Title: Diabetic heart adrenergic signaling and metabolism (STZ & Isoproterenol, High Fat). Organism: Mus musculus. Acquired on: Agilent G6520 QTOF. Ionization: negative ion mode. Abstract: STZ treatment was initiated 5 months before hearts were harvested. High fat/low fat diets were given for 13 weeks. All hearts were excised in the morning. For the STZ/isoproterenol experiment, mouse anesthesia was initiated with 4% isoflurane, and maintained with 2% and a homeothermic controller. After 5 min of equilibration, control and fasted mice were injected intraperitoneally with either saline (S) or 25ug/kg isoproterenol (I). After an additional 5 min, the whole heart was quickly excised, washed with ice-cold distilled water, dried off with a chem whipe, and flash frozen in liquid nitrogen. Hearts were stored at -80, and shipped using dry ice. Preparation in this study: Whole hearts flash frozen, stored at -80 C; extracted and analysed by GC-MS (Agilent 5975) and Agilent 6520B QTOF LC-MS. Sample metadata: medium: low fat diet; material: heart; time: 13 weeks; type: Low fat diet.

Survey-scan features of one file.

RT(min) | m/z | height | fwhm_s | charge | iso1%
27.19 | 265.135 | 1.1e4 | 8 | 1 | 14
27.21 | 619.296 | 1.5e4 | 25 | 1 | 40
27.22 | 519.090 | 1.2e4 | 22 | 1 | 37
27.29 | 465.109 | 1.0e4 | 14 | 1 | 37
27.32 | 421.210 | 1.4e4 | 9 | 1 | 24
27.32 | 293.166 | 4.8e3 | 9 | 1 | 22
27.34 | 279.220 | 1.0e4 | 23 | - | -
27.37 | 325.169 | 4.6e3 | 10 | 1 | 22
27.42 | 441.115 | 8.0e4 | 15 | 1 | 32
27.42 | 405.139 | 6.0e4 | 15 | 1 | 33
27.42 | 255.220 | 2.3e4 | 12 | 1 | 20
27.46 | 281.235 | 1.5e4 | 22 | 1 | 21
27.49 | 595.295 | 7.2e3 | 14 | 1 | 33
27.54 | 621.311 | 5.2e4 | 14 | 1 | 34
27.72 | 283.250 | 1.2e4 | 14 | 1 | 21
27.82 | 923.473 | 8.2e3 | 31 | 1 | 57
27.82 | 515.131 | 6.8e3 | 17 | 1 | 44
27.87 | 713.160 | 5.0e3 | 22 | - | -
27.97 | 885.519 | 3.2e5 | 79 | 1 | 52
28.04 | 887.524 | 5.0e4 | 79 | 1 | 23
28.10 | 911.532 | 5.5e3 | 74 | - | -
28.40 | 635.184 | 4.3e4 | 26 | 1 | 49
28.42 | 599.209 | 2.1e4 | 20 | 1 | 48
28.75 | 836.505 | 1.5e4 | 95 | - | -
28.76 | 834.499 | 8.8e4 | 89 | - | -
28.76 | 695.149 | 4.6e3 | 48 | - | -
28.93 | 835.502 | 4.7e4 | 92 | - | -
29.53 | 775.519 | 7.1e3 | 112 | 1 | 58
29.66 | 762.480 | 5.8e4 | 141 | 1 | 48
29.84 | 829.254 | 5.7e3 | 47 | - | -
29.88 | 789.498 | 2.5e4 | 137 | 1 | 31
29.89 | 793.280 | 6.4e3 | 42 | - | -
29.91 | 864.541 | 4.9e3 | 145 | - | -
29.96 | 892.574 | 8.6e3 | 199 | 1 | 57
29.99 | 862.522 | 1.5e4 | 103 | - | -
30.04 | 861.519 | 2.9e4 | 107 | - | -
30.06 | 788.495 | 4.9e4 | 138 | - | -
30.09 | 894.556 | 1.8e4 | 176 | - | -
30.09 | 869.557 | 5.4e3 | 312 | - | -
30.16 | 863.525 | 5.2e3 | 106 | - | -
30.17 | 895.558 | 9.9e3 | 185 | - | -
30.17 | 868.553 | 9.2e3 | 324 | - | -
30.99 | 888.537 | 1.2e4 | 86 | - | -
31.05 | 887.533 | 2.2e4 | 87 | - | -
31.12 | 810.499 | 1.4e4 | 80 | 1 | 49
31.57 | 795.525 | 7.1e3 | 181 | - | -
31.65 | 796.520 | 5.0e3 | 182 | - | -
31.68 | 699.471 | 5.2e3 | 217 | - | -
31.80 | 794.522 | 1.5e4 | 183 | - | -
31.80 | 738.479 | 9.8e3 | 93 | - | -
31.92 | 739.482 | 5.3e3 | 84 | - | -
32.28 | 764.494 | 2.1e4 | 91 | - | -
32.31 | 746.485 | 8.9e4 | 90 | 1 | 48
32.43 | 765.497 | 1.0e4 | 88 | - | -
32.69 | 772.499 | 5.3e4 | 63 | 1 | 51
32.84 | 818.559 | 1.1e4 | 188 | - | -
32.84 | 774.507 | 9.1e3 | 70 | 1 | 30
32.84 | 714.480 | 7.6e3 | 49 | - | -
32.91 | 820.541 | 2.0e4 | 222 | - | -
32.91 | 819.562 | 5.7e3 | 184 | - | -
32.94 | 740.495 | 9.1e3 | 49 | 1 | 47
33.03 | 821.543 | 9.5e3 | 218 | - | -
33.08 | 776.498 | 6.7e3 | 45 | 1 | 52
33.19 | 871.557 | 7.4e3 | 196 | - | -
33.23 | 722.486 | 1.6e4 | 49 | - | -
33.31 | 723.487 | 8.8e3 | 49 | - | -
33.36 | 870.555 | 1.5e4 | 203 | - | -
33.39 | 749.501 | 1.0e4 | 68 | - | -
33.51 | 748.496 | 1.7e4 | 135 | - | -
33.57 | 845.559 | 6.4e3 | 135 | - | -
33.76 | 844.553 | 1.2e4 | 155 | - | -
33.79 | 822.538 | 5.2e3 | 206 | - | -
33.91 | 846.555 | 1.7e4 | 84 | - | -
33.95 | 847.559 | 8.4e3 | 82 | - | -
33.97 | 887.533 | 1.2e4 | 84 | 1 | 53
